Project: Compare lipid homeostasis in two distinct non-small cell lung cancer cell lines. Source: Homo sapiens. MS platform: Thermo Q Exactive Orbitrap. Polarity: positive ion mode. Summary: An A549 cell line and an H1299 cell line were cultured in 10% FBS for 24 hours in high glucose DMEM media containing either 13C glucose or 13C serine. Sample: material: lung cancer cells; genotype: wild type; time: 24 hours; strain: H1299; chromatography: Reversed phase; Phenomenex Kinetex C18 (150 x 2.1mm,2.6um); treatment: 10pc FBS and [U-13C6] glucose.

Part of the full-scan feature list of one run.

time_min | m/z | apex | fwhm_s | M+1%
13.42 | 520.5087 | 9.6e6 | 5 | 38
13.42 | 538.5192 | 4.8e6 | 5 | 37
13.42 | 530.5422 | 4.1e6 | 5 | 46
13.42 | 532.5489 | 3.6e6 | 5 | 44
13.42 | 528.5355 | 3.0e6 | 5 | -
13.42 | 834.6007 | 2.5e7 | 7 | 54
13.42 | 797.6283 | 1.1e7 | 11 | 67
13.42 | 796.6248 | 9.7e6 | 12 | -
13.42 | 793.6147 | 8.0e6 | 7 | -
13.42 | 792.6113 | 6.7e6 | 7 | -
13.42 | 791.6082 | 4.9e6 | 12 | -
13.42 | 801.6417 | 4.1e6 | 13 | -
13.43 | 772.5853 | 4.9e7 | 6 | 47
13.43 | 775.5951 | 3.6e7 | 6 | 46
13.43 | 837.6104 | 1.3e7 | 7 | 49
13.43 | 795.6215 | 1.0e7 | 7 | -
13.43 | 794.6182 | 1.0e7 | 7 | -
13.43 | 785.6267 | 4.0e6 | 5 | 64
13.43 | 783.6220 | 3.4e6 | 6 | -
13.43 | 782.6184 | 2.7e6 | 6 | -
13.44 | 790.5742 | 1.0e7 | 5 | 46
13.47 | 748.5277 | 5.2e7 | 5 | 48
13.47 | 751.5376 | 2.3e7 | 5 | 43
13.47 | 763.5777 | 5.9e6 | 5 | 44
13.47 | 730.5380 | 5.7e6 | 7 | 49
13.47 | 757.5577 | 5.7e6 | 5 | -
13.47 | 760.5678 | 4.2e6 | 5 | -
13.47 | 756.5528 | 3.8e6 | 5 | -
13.48 | 747.6132 | 3.9e7 | 6 | 73
13.48 | 746.6098 | 3.5e7 | 6 | -
13.48 | 744.6033 | 3.5e7 | 6 | -
13.48 | 665.5825 | 2.4e7 | 6 | 43
13.48 | 759.6530 | 1.6e7 | 6 | 58
13.48 | 741.5934 | 1.5e7 | 5 | -
13.48 | 740.5900 | 1.4e7 | 5 | -
13.48 | 763.6662 | 5.6e6 | 6 | 40
13.49 | 734.5696 | 8.5e7 | 6 | 45
13.49 | 745.6065 | 3.7e7 | 5 | -
13.49 | 737.5796 | 3.6e7 | 6 | 54
13.49 | 743.5998 | 2.7e7 | 6 | -
13.49 | 742.5963 | 2.5e7 | 6 | -
13.49 | 751.6260 | 2.3e7 | 6 | 69
13.49 | 755.6395 | 2.2e7 | 5 | 74
13.49 | 754.6362 | 1.6e7 | 6 | -
13.49 | 610.1839 | 1.3e7 | 5 | 53
13.49 | 799.5953 | 2.5e6 | 6 | -
13.51 | 766.5740 | 3.5e7 | 6 | 48
13.51 | 796.5849 | 6.0e6 | 6 | 56
13.51 | 769.5835 | 3.7e6 | 4 | 33
13.51 | 887.6264 | 3.3e6 | 5 | 51
13.52 | 766.6775 | 1.5e7 | 5 | 46
13.52 | 754.5375 | 6.1e6 | 5 | 47
13.52 | 757.7073 | 3.1e6 | 9 | 52
13.52 | 884.6163 | 2.6e6 | 6 | 63
13.52 | 704.5588 | 2.6e6 | 6 | 48
13.53 | 727.5376 | 2.6e7 | 5 | 39
13.53 | 795.5996 | 5.3e6 | 5 | 41
13.54 | 724.5278 | 1.1e8 | 5 | 46
13.54 | 810.6002 | 5.3e7 | 5 | 51
13.54 | 813.6102 | 3.1e7 | 5 | 47
13.54 | 742.5750 | 6.8e6 | 5 | 39
13.54 | 733.5585 | 4.9e6 | 5 | -
13.54 | 746.5096 | 3.7e6 | 4 | 48
13.54 | 822.6410 | 2.5e6 | 5 | -
13.55 | 816.5899 | 3.3e6 | 4 | 52
13.56 | 553.5679 | 1.4e7 | 4 | 37
13.56 | 571.5785 | 8.9e6 | 5 | 41
13.56 | 774.5423 | 7.9e6 | 5 | 42
13.56 | 777.5524 | 4.9e6 | 5 | 41
13.56 | 769.5579 | 3.0e6 | 4 | -
13.57 | 768.5912 | 1.2e7 | 5 | -
13.57 | 771.6017 | 8.6e6 | 4 | -
13.57 | 781.6333 | 3.3e6 | 5 | 58
13.57 | 779.6272 | 2.9e6 | 5 | 67
13.59 | 744.5893 | 3.6e6 | 9 | 45
13.60 | 781.6539 | 2.9e7 | 7 | -
13.61 | 777.6407 | 8.4e7 | 7 | 50
13.61 | 782.6573 | 2.4e7 | 7 | -
13.61 | 787.6743 | 2.1e7 | 7 | 53
13.61 | 792.5885 | 8.1e6 | 12 | 50
13.61 | 791.6876 | 4.9e6 | 7 | 44
13.62 | 771.6211 | 1.8e8 | 7 | -
13.62 | 766.6048 | 8.8e7 | 7 | -
13.62 | 783.6607 | 2.9e7 | 7 | 74
13.63 | 760.5858 | 7.6e8 | 7 | 48
13.63 | 763.5950 | 3.2e8 | 7 | 49
13.63 | 773.6277 | 1.9e8 | 8 | 70
13.63 | 772.6244 | 1.7e8 | 7 | -
13.63 | 770.6180 | 1.6e8 | 7 | -
13.63 | 769.6146 | 1.3e8 | 7 | -
13.63 | 768.6113 | 1.2e8 | 7 | -
13.63 | 767.6081 | 7.7e7 | 7 | -
13.63 | 1523.1732 | 1.1e7 | 5 | 104
13.63 | 1520.1632 | 1.1e7 | 5 | 103
13.63 | 782.5659 | 1.0e7 | 8 | 49
13.63 | 721.5478 | 7.3e6 | 6 | 59
13.63 | 728.5711 | 4.3e6 | 6 | -
13.63 | 785.5744 | 3.8e6 | 8 | 64
13.63 | 718.5380 | 4.7e7 | 6 | 45
13.63 | 731.5814 | 4.6e6 | 5 | -
